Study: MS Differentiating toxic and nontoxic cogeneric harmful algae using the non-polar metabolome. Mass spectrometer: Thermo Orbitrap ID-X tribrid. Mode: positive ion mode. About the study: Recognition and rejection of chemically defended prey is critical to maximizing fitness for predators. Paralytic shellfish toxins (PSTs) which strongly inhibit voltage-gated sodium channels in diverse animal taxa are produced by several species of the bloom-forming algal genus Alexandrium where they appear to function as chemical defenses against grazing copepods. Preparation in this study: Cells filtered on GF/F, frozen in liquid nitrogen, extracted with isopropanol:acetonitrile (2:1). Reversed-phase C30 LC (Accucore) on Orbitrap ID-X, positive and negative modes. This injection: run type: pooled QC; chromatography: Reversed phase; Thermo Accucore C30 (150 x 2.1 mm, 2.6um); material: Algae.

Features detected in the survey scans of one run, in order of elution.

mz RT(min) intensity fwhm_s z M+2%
1148.979 9.36 2.7e6 9 - -
706.650 9.36 7.4e5 4 1 -
1184.958 9.37 3.2e6 4 1 37
1128.922 9.37 9.0e5 13 - -
1193.042 9.37 6.9e5 8 1 -
1174.995 9.38 9.6e5 12 1 -
1185.016 9.38 5.4e5 5 1 33
1207.057 9.38 5.4e5 14 1 -
1100.979 9.40 3.0e6 4 1 30
1105.934 9.40 6.7e5 4 1 30
1006.880 9.41 4.3e6 4 1 28
940.869 9.41 2.8e6 3 1 20
1074.963 9.41 1.6e6 8 - -
1129.934 9.41 1.4e6 4 1 22
1072.948 9.42 1.7e6 4 1 -
935.804 9.42 9.1e5 4 1 -
1195.057 9.42 8.7e5 5 1 40
1209.073 9.42 7.5e5 5 1 40
1203.026 9.42 1.2e6 5 1 36
1000.927 9.42 1.2e6 4 1 26
1050.943 9.42 1.1e6 4 1 26
1064.958 9.42 8.3e5 4 1 39
1181.966 9.42 7.3e5 5 1 49
954.849 9.43 3.1e6 4 1 18
1098.964 9.43 1.4e6 7 1 -
906.885 9.43 1.1e6 4 1 23
985.819 9.43 1.0e6 4 1 26
1014.943 9.43 1.0e6 4 1 -
920.901 9.43 9.6e5 3 1 17
841.762 9.43 8.9e5 4 1 18
974.948 9.43 8.4e5 4 1 27
895.809 9.43 6.5e5 4 1 -
1247.089 9.43 6.4e5 5 1 -
1058.911 9.43 6.4e5 3 1 16
537.524 9.43 5.7e5 4 1 -
864.838 9.44 4.0e6 3 1 22
880.869 9.44 1.5e6 3 1 18
894.885 9.44 1.2e6 3 1 24
815.747 9.44 1.0e6 3 1 14
960.932 9.44 9.7e5 4 1 20
934.916 9.44 8.7e5 3 1 24
1303.058 9.44 7.0e5 5 1 50
948.932 9.44 5.9e5 3 1 18
1155.950 9.46 1.2e6 8 1 -
1221.073 9.46 8.2e5 8 1 47
1235.089 9.47 7.9e5 8 1 29
1050.963 9.49 1.0e6 3 1 29
1016.958 9.49 6.3e5 7 - -
911.804 9.50 4.6e6 3 1 18
1147.058 9.50 1.1e6 4 1 39
1795.664 9.50 1.1e6 3 1 95
1081.935 9.50 8.4e5 6 1 40
1161.073 9.50 7.5e5 4 1 28
1173.073 9.50 7.5e5 4 1 41
1002.943 9.50 7.3e5 6 1 35
806.796 9.51 2.4e6 3 1 19
964.927 9.51 1.1e6 4 1 21
1048.948 9.51 9.1e5 4 1 -
1107.950 9.51 6.8e5 4 1 -
1187.089 9.51 6.8e5 3 1 -
885.789 9.51 6.7e5 3 1 -
1034.927 9.51 6.3e5 3 1 32
962.911 9.51 6.2e5 4 1 -
1022.932 9.51 6.1e5 3 1 28
1229.042 9.52 6.1e5 4 1 40
950.911 9.53 1.3e6 4 1 22
982.880 9.53 2.3e6 6 1 -
1359.266 9.53 1.3e6 3 1 57
279.159 9.53 1.2e6 145 - -
338.342 9.53 7.0e5 17 - -
1969.834 9.53 6.6e5 2 1 107
1179.026 9.54 4.5e6 3 1 31
1129.010 9.54 2.2e6 4 1 -
770.681 9.54 1.7e6 3 1 17
1205.042 9.54 1.6e6 4 1 38
371.316 9.54 1.6e6 55 - -
668.634 9.54 1.1e6 3 1 11
1307.235 9.54 9.7e5 3 1 51
1293.219 9.55 3.6e6 3 1 46
836.728 9.55 2.7e6 3 1 19
1100.979 9.55 2.2e6 4 1 -
369.352 9.55 1.6e6 4 1 -
1333.250 9.55 7.1e5 4 1 49
1943.819 9.55 6.1e5 2 1 108
1917.804 9.55 5.7e5 3 1 95
1267.203 9.56 1.2e6 3 1 54
822.755 9.57 6.3e5 3 1 -
922.786 9.57 5.6e5 3 1 -
848.770 9.57 5.6e5 2 1 -
1078.974 9.58 2.3e6 3 1 31
1042.974 9.58 1.8e6 3 1 23
984.896 9.58 1.4e6 3 1 13
1028.958 9.59 2.1e6 3 1 24
1092.989 9.59 1.9e6 3 1 32
1013.851 9.59 1.5e6 3 1 31
963.835 9.59 1.0e6 3 1 29
458.420 9.59 8.5e5 166 - -
892.869 9.60 1.1e6 3 1 21
464.373 9.60 5.7e5 152 - -
838.822 9.61 3.1e6 3 1 19
1189.104 9.61 1.3e6 4 1 38
1060.927 9.61 5.5e5 4 1 24
908.901 9.61 5.4e5 3 1 30
1175.089 9.62 1.7e6 4 1 37
1109.966 9.62 1.4e6 4 1 29
1078.995 9.62 1.1e6 3 1 26
1131.026 9.63 4.4e6 4 1 28
1135.982 9.63 6.6e5 4 1 30
1077.983 9.64 9.4e5 3 - -
1257.073 9.64 6.4e5 5 1 42
1201.104 9.64 6.1e5 4 1 -
1050.964 9.64 5.7e5 3 1 -
886.838 9.65 8.3e5 3 1 23
992.958 9.65 6.3e5 2 1 -
1102.995 9.65 5.7e5 6 - -
1004.958 9.66 3.4e6 3 1 24
1018.974 9.66 2.6e6 4 1 26
939.835 9.66 2.0e6 3 1 17
978.942 9.67 9.1e5 3 1 27
1241.021 9.68 1.1e6 3 1 42
1030.974 9.69 7.5e5 4 1 18
1403.328 9.72 2.4e6 3 1 58
1036.927 9.72 8.6e5 3 1 26
986.911 9.72 6.0e5 7 1 -
996.932 9.73 1.5e6 3 1 28
1159.057 9.73 5.6e5 4 1 27
1377.313 9.74 1.7e6 3 1 56
1203.120 9.74 9.2e5 4 1 33
1217.136 9.74 6.1e5 4 1 31
1088.958 9.75 1.0e6 4 1 34
1334.270 9.75 8.7e5 3 1 48
1137.997 9.75 7.9e5 4 1 34
1351.297 9.75 7.6e5 3 1 52
866.854 9.76 1.3e6 4 1 16
1105.011 9.77 9.6e5 4 1 -
1261.120 9.78 5.3e5 3 1 36
988.927 9.79 1.9e6 4 1 16
1032.989 9.80 3.1e6 4 1 32
1047.005 9.80 2.5e6 4 1 28
967.866 9.80 2.3e6 4 1 22
936.896 9.81 2.6e6 4 1 23
448.327 9.82 5.3e5 143 1 -
1119.020 9.91 2.4e6 3 1 36
990.942 9.95 6.5e5 3 1 18
1301.166 10.18 6.9e5 4 1 58
226.951 10.39 5.3e5 21 - -
492.405 11.02 4.6e6 147 1 -
301.141 11.52 1.6e6 105 - -
414.270 11.52 9.5e5 106 1 -
413.266 11.68 3.9e6 106 - -
393.297 11.68 6.0e5 91 1 -
750.559 11.70 6.9e5 85 1 17
764.574 11.70 5.4e5 145 - -
800.604 11.71 3.8e6 3 1 15
922.786 11.71 2.8e6 2 1 18
822.755 11.71 1.9e6 2 1 14
876.802 11.71 1.9e6 2 1 26
848.770 11.71 1.8e6 2 1 -
894.755 11.71 1.7e6 3 1 -
786.588 11.71 1.7e6 3 1 -
868.739 11.71 1.7e6 2 1 -
968.770 11.71 1.5e6 3 1 21
896.770 11.71 1.4e6 2 1 20
850.786 11.71 1.4e6 2 1 -
918.755 11.71 1.1e6 3 1 -
772.573 11.71 1.1e6 3 1 12
886.619 11.71 1.1e6 3 1 -
846.755 11.71 8.2e5 3 1 -
794.724 11.71 7.9e5 2 1 -
818.724 11.71 7.1e5 2 1 -
872.771 11.71 6.7e5 3 1 -
926.744 11.71 6.6e5 3 1 -
890.724 11.71 6.2e5 3 - -
872.604 11.71 5.9e5 3 1 -
948.802 11.71 5.6e5 4 1 28
226.952 11.75 2.7e6 6 1 -
430.914 11.75 2.2e6 6 1 2
566.889 11.75 1.6e6 6 1 3
498.901 11.75 1.4e6 6 - -
702.864 11.75 1.3e6 6 1 3
634.876 11.75 1.2e6 6 1 -
838.838 11.75 1.1e6 6 1 -
362.926 11.75 1.1e6 6 - -
906.826 11.75 6.7e5 6 1 -
158.964 11.75 6.3e5 4 - -
974.813 11.75 6.0e5 6 1 -
770.851 11.76 9.8e5 6 1 3
1042.801 11.76 5.3e5 6 1 -
800.604 11.87 1.8e6 4 1 15
814.619 11.87 1.4e6 3 1 11
772.572 11.87 5.6e5 3 1 16
